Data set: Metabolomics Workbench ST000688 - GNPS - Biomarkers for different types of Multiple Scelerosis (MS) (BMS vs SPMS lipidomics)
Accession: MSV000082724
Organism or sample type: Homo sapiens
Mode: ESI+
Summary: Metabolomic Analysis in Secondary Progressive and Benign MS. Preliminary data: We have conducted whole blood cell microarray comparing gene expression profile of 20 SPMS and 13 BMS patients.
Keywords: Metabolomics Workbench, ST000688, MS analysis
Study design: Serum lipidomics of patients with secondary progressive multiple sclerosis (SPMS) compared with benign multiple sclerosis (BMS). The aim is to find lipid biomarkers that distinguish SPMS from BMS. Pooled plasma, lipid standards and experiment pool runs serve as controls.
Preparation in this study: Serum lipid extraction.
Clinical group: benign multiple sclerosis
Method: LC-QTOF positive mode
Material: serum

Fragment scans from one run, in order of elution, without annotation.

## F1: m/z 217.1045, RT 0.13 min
98.974:100 111.037:5 115.951:5 147.075:4 155.065:10 157.013:48 157.104:5 173.077:10 174.935:4 175.021:7

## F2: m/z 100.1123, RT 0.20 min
53.040:3 55.056:100 83.085:70 100.110:53

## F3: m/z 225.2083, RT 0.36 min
60.081:8 88.111:24 102.126:100 151.025:5 151.050:10 152.998:21 165.086:5 207.039:10 207.059:5 207.098:7

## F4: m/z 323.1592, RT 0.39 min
98.924:5 100.916:6 112.897:38 114.896:5 166.950:100 207.013:6 240.878:26 241.005:9 262.938:6 262.981:33

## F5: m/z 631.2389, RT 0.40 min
138.937:31 220.940:30 284.970:42 286.971:45 302.944:100 384.951:32 466.951:95 530.985:31 548.954:64 631.241:39

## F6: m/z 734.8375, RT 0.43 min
276.901:20 292.875:76 316.919:28 456.880:35 472.854:29 538.883:21 554.859:50 570.831:19 636.862:40 734.839:100

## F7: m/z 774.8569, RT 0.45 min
218.942:30 234.916:28 316.919:91 398.922:30 480.925:31 496.899:74 578.901:61 594.877:76 676.878:45 774.856:100

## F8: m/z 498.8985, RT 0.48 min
136.939:46 138.937:56 160.902:55 176.875:100 218.943:36 318.918:75 340.880:40 400.919:51 417.073:50 498.901:97

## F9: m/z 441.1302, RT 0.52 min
267.177:2 277.081:4 295.119:1 359.163:1 370.285:1 380.959:1 423.255:1 423.290:1 424.274:2 441.130:100

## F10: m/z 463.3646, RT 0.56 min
88.114:76 376.259:15 463.362:100

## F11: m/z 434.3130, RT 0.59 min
59.062:20 119.085:6 120.089:3 135.081:2 374.245:2 376.259:3 389.186:2 416.314:3 417.217:13 434.312:100

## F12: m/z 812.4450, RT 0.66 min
398.241:100 425.147:29 426.150:28 812.442:19

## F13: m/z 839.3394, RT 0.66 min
425.140:10 453.167:100 463.364:12 464.366:16 839.349:12

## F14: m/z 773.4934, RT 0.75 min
331.130:15 387.193:34 398.240:100 773.492:51

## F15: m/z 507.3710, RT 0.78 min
132.138:1 319.223:1 335.257:1 339.249:3 425.149:16 429.338:2 472.330:1 489.356:5 489.380:1 507.364:100

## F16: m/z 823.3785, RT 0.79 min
409.173:18 437.192:100 823.377:39

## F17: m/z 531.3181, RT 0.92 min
59.062:8 289.177:1 307.188:1 351.124:1 387.193:2 471.240:1 475.154:1 489.116:2 513.358:1 531.319:100

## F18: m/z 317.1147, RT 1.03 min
69.071:9 95.083:6 98.975:7 246.227:10 256.963:68 264.242:6 274.974:11 282.251:53 300.260:63 317.114:100

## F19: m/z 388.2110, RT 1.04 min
88.113:13 105.073:20 129.056:15 163.076:12 175.014:32 315.136:77 331.134:24 332.134:39 371.198:100 371.317:46

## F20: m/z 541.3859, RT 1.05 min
104.108:1 146.983:1 336.259:2 481.233:3 482.235:12 488.381:1 506.390:1 524.394:2 539.552:1 541.385:100

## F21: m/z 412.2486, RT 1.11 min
55.056:5 83.087:8 100.112:100 341.287:5 349.307:11 359.290:15 371.157:7 377.305:39 395.312:6 412.247:58

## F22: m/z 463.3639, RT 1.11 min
88.113:21 303.223:2 329.233:2 376.257:4 399.321:2 409.304:3 427.315:3 445.328:6 445.363:3 463.361:100

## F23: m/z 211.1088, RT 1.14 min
57.044:55 85.065:50 88.113:66 88.119:51 98.986:54 123.040:20 149.058:100 175.144:24 193.155:25 194.139:25

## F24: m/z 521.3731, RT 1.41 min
86.098:4 104.108:25 105.111:7 125.000:7 184.073:100 185.076:33 338.277:4 503.333:49 519.669:4

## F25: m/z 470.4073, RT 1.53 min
291.232:8 292.234:14 350.350:9 368.360:12 398.349:12 406.376:5 416.360:77 417.336:6 434.371:100 452.384:18

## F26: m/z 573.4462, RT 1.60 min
184.073:5 215.130:5 284.268:5 443.349:6 459.252:8 461.351:5 509.261:12 537.426:14 555.438:23 573.451:100

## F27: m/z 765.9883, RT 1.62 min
104.107:3 459.247:26 518.321:100 519.326:17 765.986:14

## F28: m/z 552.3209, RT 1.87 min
104.106:12 184.072:11 203.007:7 262.078:6 321.209:5 492.155:5 504.275:4 509.266:12 535.403:4 552.321:100

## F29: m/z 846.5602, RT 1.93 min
104.107:2 463.218:14 485.265:13 544.338:62 566.319:8 743.452:2 846.559:100

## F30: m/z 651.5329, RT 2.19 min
59.063:8 184.073:46 185.076:12 591.323:9 591.390:16 607.394:7 618.485:22 633.267:8 633.443:6 651.528:100

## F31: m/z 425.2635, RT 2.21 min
123.120:1 321.188:1 343.140:1 361.348:1 389.340:7 393.295:2 407.262:1 407.354:9 408.350:1 425.266:100

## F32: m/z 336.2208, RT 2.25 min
295.193:100 313.203:56 318.254:9 331.214:6

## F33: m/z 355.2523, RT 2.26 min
121.101:4 133.100:3 163.147:3 245.225:22 263.236:35 295.194:100 313.204:45 331.215:6 337.273:19

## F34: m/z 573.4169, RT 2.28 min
312.296:5 439.351:3 453.181:27 471.192:13 513.243:4 513.322:12 537.424:8 541.385:4 555.439:35 573.418:100

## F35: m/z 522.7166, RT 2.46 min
104.108:29 184.072:100 403.211:38 477.228:27 492.300:17 501.297:17 504.413:19 505.345:20 505.427:20 506.358:30

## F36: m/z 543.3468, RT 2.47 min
104.108:12 240.099:2 341.304:4 459.215:4 506.291:3 506.359:16 507.363:2 513.808:6 514.308:3 543.344:100

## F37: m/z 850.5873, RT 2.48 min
465.234:18 487.277:16 546.351:61 568.334:7 850.587:100

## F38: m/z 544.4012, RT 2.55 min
104.108:20 146.981:7 339.285:9 447.222:8 484.249:7 485.260:100 507.362:10 526.470:9 527.426:16 544.406:99

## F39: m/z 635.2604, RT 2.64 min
184.073:12 335.203:11 337.203:8 337.233:48 339.250:30 355.212:30 373.223:13 581.248:4 617.475:100 633.403:11

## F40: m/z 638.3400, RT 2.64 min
337.023:12 338.027:7 393.086:12 394.090:10 469.117:6 470.121:9 525.180:17 526.183:37 581.242:28 582.245:100

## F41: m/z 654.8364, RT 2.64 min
337.024:3 393.086:4 525.180:7 526.184:12 581.243:18 582.246:36 637.305:22 638.309:100

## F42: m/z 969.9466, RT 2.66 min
643.310:9 644.315:5 651.300:3 651.802:10 652.304:3 659.287:31 660.290:19 661.315:7 662.327:2 969.951:100

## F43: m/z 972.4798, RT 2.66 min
581.242:14 637.304:100 638.308:24 654.330:27 655.334:5 972.479:16

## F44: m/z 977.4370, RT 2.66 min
659.286:100 660.291:22 977.436:76

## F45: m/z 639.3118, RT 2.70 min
337.024:4 338.027:4 394.090:5 395.092:4 471.124:4 526.184:11 527.187:23 582.246:21 583.249:76 639.311:100

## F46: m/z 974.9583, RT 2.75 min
581.242:13 637.305:100 638.309:19 654.332:18 655.338:4 659.287:80 660.289:13 966.448:3 966.946:3 974.958:66

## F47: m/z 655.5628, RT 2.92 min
59.063:6 526.182:5 581.240:5 582.244:32 638.308:100 639.314:3 655.562:43

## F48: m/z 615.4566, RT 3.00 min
264.242:4 281.247:10 282.251:10 299.256:5 300.262:5 317.269:7 318.271:6 580.504:10 598.512:5 615.453:100

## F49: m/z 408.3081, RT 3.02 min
81.019:14 164.105:8 195.122:8 206.150:10 221.174:63 250.177:100 266.172:42 362.302:24 406.291:18 408.309:71

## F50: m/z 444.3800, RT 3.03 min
59.062:100 59.083:7 297.280:3 325.314:3 409.370:7 427.362:8 444.381:91

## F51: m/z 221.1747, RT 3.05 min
62.986:58 98.976:61 100.980:25 143.055:66 161.094:68 161.104:31 177.136:49 178.142:24 203.112:52 221.176:100

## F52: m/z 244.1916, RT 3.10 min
81.070:12 97.102:23 163.147:16 180.174:34 181.159:17 208.168:27 209.155:19 226.180:100 227.163:14 244.188:75

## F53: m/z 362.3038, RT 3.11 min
57.073:4 71.088:5 85.101:4 95.086:3 253.252:29 271.262:4 327.288:100 345.299:52

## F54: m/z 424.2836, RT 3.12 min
237.148:17 266.150:8 323.225:100 341.235:38 359.250:6 364.236:3 383.246:5 383.285:4 424.282:29

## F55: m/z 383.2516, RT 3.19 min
301.140:5 323.225:100 341.237:47 359.248:4 383.255:28

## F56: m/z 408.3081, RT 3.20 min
81.018:14 221.174:64 249.204:18 250.177:100 266.172:27 278.208:19 307.248:17 362.305:39 406.291:16 408.312:76

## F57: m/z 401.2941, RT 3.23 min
88.080:8 97.099:6 149.132:11 299.242:20 312.295:100 312.316:10 323.230:21 341.092:79 382.875:6 383.334:34

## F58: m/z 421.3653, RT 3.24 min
133.096:1 169.026:2 321.144:2 326.039:2 339.201:2 344.051:1 389.316:2 403.311:1 403.353:6 421.363:100

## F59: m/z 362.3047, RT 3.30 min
57.072:5 71.087:4 85.102:3 95.086:4 253.252:26 271.262:6 327.289:100 345.299:52 362.302:32

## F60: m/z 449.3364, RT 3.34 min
57.069:5 59.062:100 81.069:9 200.172:18 389.255:25 413.340:33 413.378:7 431.393:67

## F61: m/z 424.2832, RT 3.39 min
96.992:10 237.149:57 239.150:13 266.149:18 323.224:54 341.236:22 359.250:9 364.219:9 407.334:11 424.283:100

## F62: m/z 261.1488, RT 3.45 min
98.975:100 99.978:23 116.991:10 139.999:25 141.004:34 159.033:23 160.034:29 177.045:22 178.048:8 201.059:8

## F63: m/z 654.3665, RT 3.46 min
353.186:8 525.182:5 581.241:8 581.278:16 637.306:67 637.339:100 654.368:9

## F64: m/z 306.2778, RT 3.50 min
55.058:4 57.074:2 88.114:8 219.173:3 266.024:2 289.200:11 306.275:100

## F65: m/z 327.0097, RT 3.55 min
98.985:100 152.061:61 153.068:24 174.990:60 215.025:54 228.095:16 233.037:28 251.001:64 251.046:37 310.310:46

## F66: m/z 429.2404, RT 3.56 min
59.067:3 165.091:26 184.069:2 205.120:4 309.161:1 310.281:6 362.314:3 394.372:2 412.388:2 429.240:100

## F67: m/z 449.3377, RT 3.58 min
59.062:100 279.230:8 389.246:4 431.351:7 431.389:6 449.333:49

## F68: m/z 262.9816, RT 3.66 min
82.999:20 101.009:16 104.992:40 143.018:13 143.055:23 161.065:15 180.978:11 203.109:7 244.932:16 262.981:100

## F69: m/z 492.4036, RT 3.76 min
100.115:9 101.115:10 102.127:100 251.044:17 307.109:33 363.170:59 419.233:48 436.244:8 475.296:74 492.407:30

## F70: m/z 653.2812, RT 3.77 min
301.137:3 329.092:3 353.004:4 413.273:4 541.155:11 593.130:2 593.386:6 597.219:34 597.317:3 653.283:100

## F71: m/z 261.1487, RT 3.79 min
98.976:100 99.979:27 116.985:8 140.001:45 141.003:38 158.997:15 159.030:22 159.997:12 160.035:20 220.093:10

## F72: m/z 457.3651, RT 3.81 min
155.030:14 173.044:17 285.161:17 289.095:12 303.231:14 305.242:11 323.227:10 397.293:100 401.221:49 415.309:23

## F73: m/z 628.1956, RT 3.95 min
223.063:23 266.998:16 281.050:17 297.081:8 341.017:15 355.069:87 371.101:100 429.088:14 445.120:27 628.193:52

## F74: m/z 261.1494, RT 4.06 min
98.976:100 99.979:27 140.001:27 140.989:9 141.004:17 141.036:8 158.996:22 159.032:29 160.036:24 243.122:10

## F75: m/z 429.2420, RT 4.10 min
84.082:1 88.111:2 133.102:1 149.092:1 165.092:3 296.294:1 309.281:1 310.281:2 394.377:1 429.239:100

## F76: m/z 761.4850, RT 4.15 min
179.105:5 184.072:3 219.173:100 688.396:4 744.459:9 761.486:95

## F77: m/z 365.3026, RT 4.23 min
88.112:13 95.085:1 109.098:1 155.087:1 185.040:5 203.052:16 244.907:1 262.215:1 346.941:1 365.303:100

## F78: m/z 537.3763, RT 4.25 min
59.064:1 282.052:2 372.944:2 421.331:2 445.373:2 477.288:2 477.353:2 487.416:1 519.437:2 537.377:100

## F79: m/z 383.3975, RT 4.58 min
59.061:4 81.074:6 185.136:9 295.297:6 301.139:100 302.151:12 323.226:6 333.312:8 338.339:9 383.401:55

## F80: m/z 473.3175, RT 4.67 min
147.020:10 165.029:5 249.068:15 305.130:31 361.098:9 361.192:73 413.263:6 417.159:64 417.255:48 473.317:100

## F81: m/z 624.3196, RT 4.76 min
224.054:2 337.185:2 455.129:3 456.132:2 510.188:2 511.192:8 512.194:13 567.255:4 568.257:11 624.320:100

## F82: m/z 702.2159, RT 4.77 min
223.062:14 281.050:16 341.018:22 355.069:65 371.101:63 429.088:43 445.120:43 644.296:25 667.176:14 702.213:100

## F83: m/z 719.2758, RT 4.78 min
184.072:53 441.294:3 465.345:2 659.254:3 701.559:6 719.277:100

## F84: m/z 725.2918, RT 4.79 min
184.071:6 643.291:100 684.233:26 725.294:48

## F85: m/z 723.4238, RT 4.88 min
102.129:19 184.074:16 540.460:9 622.310:6 641.419:8 663.444:4 664.460:33 683.239:3 706.413:6 723.433:100

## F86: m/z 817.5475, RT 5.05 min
163.111:8 219.173:24 470.223:4 526.289:6 576.269:7 632.333:22 688.395:24 744.454:8 800.514:4 817.548:100

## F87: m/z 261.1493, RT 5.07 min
54.988:14 98.975:100 99.976:19 99.986:13 141.005:42 159.031:19 159.997:26 160.039:12 177.044:17 201.068:9

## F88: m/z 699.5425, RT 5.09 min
146.981:1 184.072:17 514.460:1 515.461:3 516.415:1 516.466:9 639.455:3 640.460:16 681.538:1 699.536:100

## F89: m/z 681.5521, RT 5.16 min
468.475:3 474.467:2 492.481:2 498.486:20 622.476:35 681.550:100

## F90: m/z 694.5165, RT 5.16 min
280.263:2 474.466:11 475.469:3 492.475:12 493.480:3 579.540:2 654.414:4 664.981:9 665.480:4 694.518:100

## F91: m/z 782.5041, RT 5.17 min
184.073:39 514.460:16 599.499:3 638.451:31 697.524:95 702.585:3 723.488:7 780.070:4 782.506:100

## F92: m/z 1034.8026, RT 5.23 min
514.459:4 638.449:22 697.524:100 698.529:20 1034.793:41

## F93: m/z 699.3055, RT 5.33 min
184.072:56 514.460:6 516.470:58 638.454:17 639.452:27 640.457:100 697.522:41

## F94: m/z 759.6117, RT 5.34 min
184.073:40 524.498:3 576.496:4 700.495:4 701.560:100

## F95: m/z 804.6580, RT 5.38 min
104.107:5 184.072:11 413.264:1 414.268:2 621.485:3 664.469:1 723.540:5 724.539:1 745.478:3 804.659:100

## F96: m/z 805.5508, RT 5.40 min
184.072:6 540.475:14 622.487:3 664.467:26 723.541:84 805.547:100

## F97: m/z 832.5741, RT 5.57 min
184.072:20 563.353:2 645.435:2 647.449:3 649.516:2 687.482:10 750.556:4 773.502:2 774.563:12 832.569:100

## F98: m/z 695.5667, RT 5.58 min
482.489:2 488.483:2 506.492:2 512.501:16 636.494:30 695.564:100

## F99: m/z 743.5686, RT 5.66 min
184.073:100 185.076:15 559.488:6 560.499:63 683.482:6 684.489:95 711.540:6 741.167:5

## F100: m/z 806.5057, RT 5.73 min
184.073:18 185.077:3 186.079:1 370.176:2 570.461:1 588.340:2 694.450:1 747.486:1 803.905:1 806.513:100
